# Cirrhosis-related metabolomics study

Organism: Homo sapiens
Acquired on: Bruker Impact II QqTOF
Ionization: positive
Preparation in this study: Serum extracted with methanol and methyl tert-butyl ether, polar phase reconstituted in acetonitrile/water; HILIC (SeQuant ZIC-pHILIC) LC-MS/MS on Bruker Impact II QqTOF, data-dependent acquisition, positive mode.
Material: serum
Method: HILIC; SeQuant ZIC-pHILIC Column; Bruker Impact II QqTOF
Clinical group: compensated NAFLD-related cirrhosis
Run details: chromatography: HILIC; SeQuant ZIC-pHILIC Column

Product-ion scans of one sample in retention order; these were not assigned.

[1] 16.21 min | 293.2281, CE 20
> 30 % | 130.0904, 147.1174
5–30 % | 84.0839, 148.1207
≤ 5 % | 131.0942

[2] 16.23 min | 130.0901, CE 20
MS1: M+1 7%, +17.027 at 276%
> 30 % | 84.0839
5–30 % | 85.0876, 130.0906
≤ 5 % | 67.0567

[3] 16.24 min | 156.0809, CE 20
> 30 % | 110.0757
5–30 % | 98.9785

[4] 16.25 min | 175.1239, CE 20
> 30 % | 70.0681

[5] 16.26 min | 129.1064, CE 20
> 30 % | 84.0842
5–30 % | 85.0877

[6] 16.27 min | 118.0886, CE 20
> 30 % | 118.0902

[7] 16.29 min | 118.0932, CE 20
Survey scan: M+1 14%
> 30 % | 118.0899

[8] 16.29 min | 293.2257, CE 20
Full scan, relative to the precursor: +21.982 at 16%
> 30 % | 130.0904, 147.1175
5–30 % | 84.0841, 148.1200
≤ 5 % | 131.0931

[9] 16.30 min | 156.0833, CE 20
> 30 % | 98.9781, 110.0750
5–30 % | 83.0637, 93.0483

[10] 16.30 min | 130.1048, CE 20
> 30 % | 84.0841
≤ 5 % | 70.0678, 85.0877

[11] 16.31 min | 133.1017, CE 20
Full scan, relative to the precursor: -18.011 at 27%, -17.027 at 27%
> 30 % | 70.0681

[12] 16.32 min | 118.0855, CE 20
> 30 % | 118.0902

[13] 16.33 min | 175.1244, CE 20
> 30 % | 70.0682

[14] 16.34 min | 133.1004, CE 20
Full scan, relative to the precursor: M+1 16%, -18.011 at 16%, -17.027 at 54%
> 30 % | 70.0682
5–30 % | 85.0877

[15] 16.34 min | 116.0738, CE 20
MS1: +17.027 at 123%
> 30 % | 70.0676

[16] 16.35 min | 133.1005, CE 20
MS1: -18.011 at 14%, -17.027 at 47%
> 30 % | 70.0679
5–30 % | 116.0738

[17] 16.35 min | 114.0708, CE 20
> 30 % | 70.0678

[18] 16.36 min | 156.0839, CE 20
> 30 % | 98.9792, 110.0749

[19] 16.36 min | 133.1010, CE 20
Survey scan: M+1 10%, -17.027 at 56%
> 30 % | 70.0683

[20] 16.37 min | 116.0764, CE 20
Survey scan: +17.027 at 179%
> 30 % | 70.0680

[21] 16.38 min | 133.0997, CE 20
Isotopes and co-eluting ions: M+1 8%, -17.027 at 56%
> 30 % | 70.0680
5–30 % | 116.0746

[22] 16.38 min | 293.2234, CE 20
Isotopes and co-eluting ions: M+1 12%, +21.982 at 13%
> 30 % | 84.0838, 130.0906, 147.1174
5–30 % | 116.0752, 148.1195
≤ 5 % | 131.0937

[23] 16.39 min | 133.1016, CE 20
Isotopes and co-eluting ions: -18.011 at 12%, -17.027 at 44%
> 30 % | 70.0679
5–30 % | 71.0714, 116.0747

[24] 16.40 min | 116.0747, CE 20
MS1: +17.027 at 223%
> 30 % | 70.0685

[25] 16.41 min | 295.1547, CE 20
> 30 % | 130.0906, 147.1178
5–30 % | 70.0683, 84.0845, 148.1213, 295.1558

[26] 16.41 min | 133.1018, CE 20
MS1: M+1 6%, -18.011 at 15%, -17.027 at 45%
> 30 % | 70.0684
5–30 % | 71.0717, 116.0743

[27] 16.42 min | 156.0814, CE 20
> 30 % | 83.0635, 98.9786, 110.0753

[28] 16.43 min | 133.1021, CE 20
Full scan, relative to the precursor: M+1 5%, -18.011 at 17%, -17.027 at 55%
> 30 % | 70.0683
5–30 % | 116.0752

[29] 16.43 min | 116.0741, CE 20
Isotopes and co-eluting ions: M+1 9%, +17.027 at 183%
> 30 % | 70.0678

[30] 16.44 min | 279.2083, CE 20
> 30 % | 98.9793, 116.0747, 133.1020
5–30 % | 70.0679, 115.0910, 116.9903, 147.1165

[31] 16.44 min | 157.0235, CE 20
> 30 % | 83.0633, 98.9789, 110.0755
5–30 % | 116.9900

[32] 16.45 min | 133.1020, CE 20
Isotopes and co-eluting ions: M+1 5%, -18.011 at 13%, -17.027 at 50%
> 30 % | 70.0682
5–30 % | 116.0745
≤ 5 % | 71.0718

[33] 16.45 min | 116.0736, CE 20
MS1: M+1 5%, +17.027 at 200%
> 30 % | 70.0681

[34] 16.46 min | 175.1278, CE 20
> 30 % | 70.0680

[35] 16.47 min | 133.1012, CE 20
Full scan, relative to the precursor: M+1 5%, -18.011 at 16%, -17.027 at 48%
> 30 % | 70.0681
5–30 % | 71.0716, 116.0745

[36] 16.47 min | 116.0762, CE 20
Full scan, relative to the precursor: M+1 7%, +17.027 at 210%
> 30 % | 70.0681

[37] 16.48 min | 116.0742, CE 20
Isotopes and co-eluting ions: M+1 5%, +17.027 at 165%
> 30 % | 70.0683
5–30 % | 116.0739

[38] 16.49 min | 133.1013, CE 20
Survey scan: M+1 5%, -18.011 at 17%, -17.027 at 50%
> 30 % | 70.0681
5–30 % | 116.0747
≤ 5 % | 71.0715

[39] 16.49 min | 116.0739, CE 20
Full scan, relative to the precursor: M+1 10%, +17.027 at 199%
> 30 % | 70.0682
5–30 % | 116.0754

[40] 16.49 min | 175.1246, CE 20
> 30 % | 70.0683

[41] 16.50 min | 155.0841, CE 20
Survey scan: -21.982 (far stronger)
> 30 % | 110.0750

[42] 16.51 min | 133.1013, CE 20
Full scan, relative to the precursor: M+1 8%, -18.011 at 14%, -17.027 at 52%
> 30 % | 70.0681
5–30 % | 116.0747
≤ 5 % | 71.0715, 115.0904

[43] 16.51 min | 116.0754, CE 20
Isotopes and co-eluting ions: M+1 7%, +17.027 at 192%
> 30 % | 70.0683
5–30 % | 116.0747

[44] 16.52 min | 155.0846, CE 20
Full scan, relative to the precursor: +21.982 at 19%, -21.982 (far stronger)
> 30 % | 110.0755

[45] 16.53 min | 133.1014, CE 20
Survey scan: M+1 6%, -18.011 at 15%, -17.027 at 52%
> 30 % | 70.0680
5–30 % | 116.0747
≤ 5 % | 71.0712, 115.0903

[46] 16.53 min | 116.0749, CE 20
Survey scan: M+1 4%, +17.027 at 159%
> 30 % | 70.0682
5–30 % | 71.0721, 116.0746

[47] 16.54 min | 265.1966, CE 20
> 30 % | 116.0747, 133.1016
5–30 % | 70.0681, 115.0907, 134.1047
≤ 5 % | 246.2114

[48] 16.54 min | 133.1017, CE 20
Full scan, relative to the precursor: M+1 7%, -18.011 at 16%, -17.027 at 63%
> 30 % | 70.0681
5–30 % | 116.0742
≤ 5 % | 71.0720

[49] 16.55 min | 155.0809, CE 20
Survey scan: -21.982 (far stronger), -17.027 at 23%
> 30 % | 110.0754

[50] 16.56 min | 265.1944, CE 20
> 30 % | 116.0744, 133.1017
5–30 % | 70.0684, 115.0908, 117.0777, 134.1044

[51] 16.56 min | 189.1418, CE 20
> 30 % | 84.0830, 144.1180

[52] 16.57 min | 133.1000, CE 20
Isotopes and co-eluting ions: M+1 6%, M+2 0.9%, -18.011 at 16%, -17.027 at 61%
> 30 % | 70.0681
5–30 % | 116.0742
≤ 5 % | 71.0718

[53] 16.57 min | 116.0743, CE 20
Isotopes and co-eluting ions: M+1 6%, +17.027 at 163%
> 30 % | 70.0682
5–30 % | 71.0716, 116.0736

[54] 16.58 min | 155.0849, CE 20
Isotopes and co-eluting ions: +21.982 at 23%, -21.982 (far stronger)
> 30 % | 110.0750

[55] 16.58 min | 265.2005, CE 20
> 30 % | 116.0745, 133.1015
5–30 % | 70.0682, 115.0902
≤ 5 % | 117.0781, 134.1052

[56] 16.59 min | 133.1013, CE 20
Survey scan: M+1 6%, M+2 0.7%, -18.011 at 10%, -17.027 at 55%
> 30 % | 70.0681
5–30 % | 116.0747
≤ 5 % | 71.0717, 115.0902

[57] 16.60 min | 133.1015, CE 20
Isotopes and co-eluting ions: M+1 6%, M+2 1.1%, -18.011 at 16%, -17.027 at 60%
> 30 % | 70.0681
5–30 % | 116.0746
≤ 5 % | 71.0715

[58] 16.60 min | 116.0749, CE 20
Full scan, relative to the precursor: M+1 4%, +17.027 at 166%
> 30 % | 70.0680
5–30 % | 116.0745

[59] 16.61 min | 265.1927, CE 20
> 30 % | 116.0747, 133.1015
5–30 % | 70.0681, 115.0903
≤ 5 % | 117.0779, 134.1038

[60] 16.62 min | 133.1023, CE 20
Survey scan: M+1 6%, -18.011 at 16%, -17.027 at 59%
> 30 % | 70.0680
5–30 % | 116.0747
≤ 5 % | 71.0716

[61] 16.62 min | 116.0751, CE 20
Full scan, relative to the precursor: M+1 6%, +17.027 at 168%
> 30 % | 70.0678
5–30 % | 71.0715, 116.0753

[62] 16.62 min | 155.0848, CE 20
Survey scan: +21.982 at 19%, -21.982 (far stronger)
> 30 % | 110.0752

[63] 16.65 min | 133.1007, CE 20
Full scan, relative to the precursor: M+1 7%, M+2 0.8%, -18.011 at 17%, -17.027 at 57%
> 30 % | 70.0681
5–30 % | 116.0745
≤ 5 % | 71.0712

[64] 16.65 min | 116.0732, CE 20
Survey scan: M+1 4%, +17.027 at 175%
> 30 % | 70.0681
5–30 % | 116.0742

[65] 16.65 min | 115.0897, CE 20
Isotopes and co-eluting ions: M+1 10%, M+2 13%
> 30 % | 70.0679
≤ 5 % | 71.0715

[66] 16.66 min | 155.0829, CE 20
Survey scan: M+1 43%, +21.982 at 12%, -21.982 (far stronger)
> 30 % | 110.0755

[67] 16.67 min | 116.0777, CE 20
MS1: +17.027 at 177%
> 30 % | 70.0681
5–30 % | 116.0748

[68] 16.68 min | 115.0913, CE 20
> 30 % | 70.0682
5–30 % | 71.0711

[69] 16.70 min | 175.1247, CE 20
> 30 % | 70.0682, 116.0751, 118.0905

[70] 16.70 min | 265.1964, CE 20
> 30 % | 116.0748, 133.1016
5–30 % | 70.0683, 115.0905, 134.1046
≤ 5 % | 117.0773

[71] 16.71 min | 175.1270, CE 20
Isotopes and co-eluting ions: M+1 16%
> 30 % | 70.0686

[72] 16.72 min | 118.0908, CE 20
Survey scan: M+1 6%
> 30 % | 70.0681, 118.0903
5–30 % | 71.0719

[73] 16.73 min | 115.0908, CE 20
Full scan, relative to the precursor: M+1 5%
> 30 % | 70.0685

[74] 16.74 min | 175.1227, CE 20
> 30 % | 70.0683, 175.1241
5–30 % | 118.0903

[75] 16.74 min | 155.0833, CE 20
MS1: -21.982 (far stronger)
> 30 % | 110.0759

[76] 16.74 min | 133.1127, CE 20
> 30 % | 70.0681
5–30 % | 116.0745
≤ 5 % | 71.0717

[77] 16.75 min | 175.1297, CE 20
> 30 % | 70.0678
5–30 % | 116.0745

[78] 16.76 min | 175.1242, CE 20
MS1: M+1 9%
> 30 % | 70.0684
5–30 % | 116.0751, 175.1244

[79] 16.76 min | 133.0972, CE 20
> 30 % | 70.0680
5–30 % | 116.0744
≤ 5 % | 71.0715

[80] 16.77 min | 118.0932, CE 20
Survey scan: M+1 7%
> 30 % | 70.0683, 118.0906

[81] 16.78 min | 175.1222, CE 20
> 30 % | 70.0682, 116.0745, 175.1240

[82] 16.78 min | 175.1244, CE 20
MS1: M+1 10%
> 30 % | 70.0682
5–30 % | 116.0748, 175.1264

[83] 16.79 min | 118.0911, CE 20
> 30 % | 70.0679, 118.0910

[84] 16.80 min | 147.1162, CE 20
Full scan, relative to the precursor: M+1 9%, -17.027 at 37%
> 30 % | 84.0839

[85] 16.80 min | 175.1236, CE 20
> 30 % | 70.0683
5–30 % | 116.0758, 118.0890, 175.1251

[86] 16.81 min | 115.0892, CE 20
> 30 % | 70.0680

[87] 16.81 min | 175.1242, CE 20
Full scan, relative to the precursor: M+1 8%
> 30 % | 70.0679
5–30 % | 116.0744, 130.1013, 158.0977, 175.1239

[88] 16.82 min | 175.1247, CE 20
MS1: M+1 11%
> 30 % | 70.0680, 116.0750
5–30 % | 72.0835, 130.1026, 175.1234

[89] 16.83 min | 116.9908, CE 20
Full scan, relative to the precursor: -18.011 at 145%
> 30 % | 70.0684

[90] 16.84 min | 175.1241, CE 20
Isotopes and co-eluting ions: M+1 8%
> 30 % | 70.0684, 175.1242
5–30 % | 116.0750, 118.0902, 130.1010, 158.0987

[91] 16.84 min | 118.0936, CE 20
> 30 % | 70.0677, 118.0906
